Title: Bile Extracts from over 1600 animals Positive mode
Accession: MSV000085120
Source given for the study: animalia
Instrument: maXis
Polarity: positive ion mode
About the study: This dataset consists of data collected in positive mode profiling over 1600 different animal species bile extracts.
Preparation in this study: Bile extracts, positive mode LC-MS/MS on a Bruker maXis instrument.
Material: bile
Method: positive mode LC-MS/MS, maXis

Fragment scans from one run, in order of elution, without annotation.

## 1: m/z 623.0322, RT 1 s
393.970 24
413.977 14
415.971 17
455.987 18
475.994 23
477.990 40
540.007 100
541.006 13
558.016 36
623.031 90

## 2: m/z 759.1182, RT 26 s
121.065 41
138.093 16
383.075 3
540.017 6
602.045 4
621.876 5
622.031 100
622.964 3
623.025 12
624.036 3

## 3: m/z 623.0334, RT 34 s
331.953 10
393.970 25
413.977 15
415.973 15
455.988 18
475.993 22
477.990 38
540.006 100
558.016 32
623.032 95

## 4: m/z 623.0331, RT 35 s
331.952 13
393.969 24
413.979 15
415.974 18
455.988 23
475.996 25
477.989 43
540.005 100
558.016 34
623.032 90

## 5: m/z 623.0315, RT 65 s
393.971 24
413.977 16
415.973 15
455.987 20
475.994 24
477.989 47
540.007 100
541.008 14
558.016 35
623.031 94

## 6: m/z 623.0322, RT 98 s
331.953 10
393.971 25
413.975 14
415.970 15
455.988 21
475.992 23
477.988 38
540.007 100
558.016 33
623.031 87

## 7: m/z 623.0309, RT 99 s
393.969 27
413.976 14
415.971 15
455.986 23
475.993 26
477.989 38
540.006 100
541.009 13
558.014 33
623.031 95

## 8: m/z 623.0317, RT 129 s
331.953 13
393.970 25
413.976 17
415.973 18
455.989 20
475.996 24
477.988 38
540.005 100
558.018 36
623.032 87

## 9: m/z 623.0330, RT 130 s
331.953 12
393.970 25
413.975 12
415.969 14
455.988 22
475.995 21
477.990 40
540.006 100
558.016 33
623.031 91

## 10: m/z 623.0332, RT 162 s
393.971 20
413.978 14
415.973 13
455.988 21
475.994 27
477.988 40
540.006 100
541.008 11
558.017 36
623.033 97

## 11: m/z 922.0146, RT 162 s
301.022 3
301.068 8
302.080 1
303.073 1
321.928 1
677.989 1
729.943 1
789.992 3
791.033 1
922.013 100

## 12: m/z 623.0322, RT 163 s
331.954 14
393.968 21
413.977 16
415.971 14
455.987 20
475.992 24
477.990 38
540.005 100
558.017 31
623.032 92

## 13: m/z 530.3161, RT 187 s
118.076 16
143.117 95
144.124 21
171.111 100
172.112 20
197.129 28
215.139 62
229.117 21
231.167 41
300.157 44

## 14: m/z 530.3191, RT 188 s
143.117 100
144.117 11
171.111 73
172.105 15
197.128 23
215.138 44
229.111 13
231.174 11
243.133 16
300.160 39

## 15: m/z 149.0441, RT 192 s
98.998 100
117.009 63
133.007 84

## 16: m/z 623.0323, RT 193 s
393.970 26
413.976 16
415.970 14
455.986 20
475.994 26
477.987 41
540.005 100
541.010 13
558.019 37
623.031 92

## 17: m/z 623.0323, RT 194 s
331.952 13
393.969 25
413.976 19
415.973 18
455.988 21
475.992 24
477.990 44
540.006 100
558.017 35
623.031 100

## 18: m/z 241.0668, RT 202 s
130.066 6
145.045 5
145.078 10
157.068 5
170.071 20
172.087 98
198.066 38
200.082 8
216.074 100
218.084 5

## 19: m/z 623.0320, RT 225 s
393.969 23
413.976 14
415.973 14
455.988 17
475.995 25
477.989 35
540.006 100
541.006 12
558.017 32
623.032 90

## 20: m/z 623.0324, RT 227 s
331.954 14
393.971 25
413.977 17
415.969 15
455.986 20
475.995 23
477.990 38
540.008 100
558.018 36
623.031 92

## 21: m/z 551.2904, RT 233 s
121.084 7
126.015 7
161.072 8
162.993 6
199.019 13
217.034 10
243.129 7
375.183 8
375.247 100
376.247 14

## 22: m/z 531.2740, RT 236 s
126.019 11
144.103 8
148.003 100
262.176 20
347.181 27
370.163 18
402.199 9
406.252 12
472.204 18
531.275 48

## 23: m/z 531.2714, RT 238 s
208.063 20
211.147 13
227.141 26
253.157 25
317.225 22
334.242 15
335.235 100
336.235 21
460.249 37
478.261 16

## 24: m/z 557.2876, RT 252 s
126.021 13
144.104 13
148.004 100
253.188 18
288.184 23
373.196 33
396.174 15
432.282 24
498.207 28
557.284 59

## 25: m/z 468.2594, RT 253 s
144.098 7
191.174 11
311.226 13
312.240 5
370.234 6
370.294 100
371.293 11
388.268 6
388.308 17
389.282 6

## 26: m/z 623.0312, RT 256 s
393.970 23
413.976 15
415.973 16
455.986 20
475.992 26
477.989 37
540.005 100
541.010 13
558.016 33
623.030 93

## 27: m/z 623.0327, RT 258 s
331.954 12
393.970 24
413.978 14
415.972 13
455.986 17
475.994 20
477.991 39
540.006 100
558.017 33
623.032 97

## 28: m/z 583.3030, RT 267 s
144.104 13
148.003 100
149.005 9
150.003 15
399.195 10
526.267 9
526.299 11
527.306 15
558.034 11
583.306 10

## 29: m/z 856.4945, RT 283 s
250.107 6
379.294 11
504.312 100
505.318 32
506.315 9
522.325 29
523.328 12
540.334 8
542.261 18
580.328 9

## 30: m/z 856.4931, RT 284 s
250.110 8
379.298 10
504.311 100
505.317 34
506.309 7
522.323 31
523.329 12
540.332 10
542.259 15
580.330 12
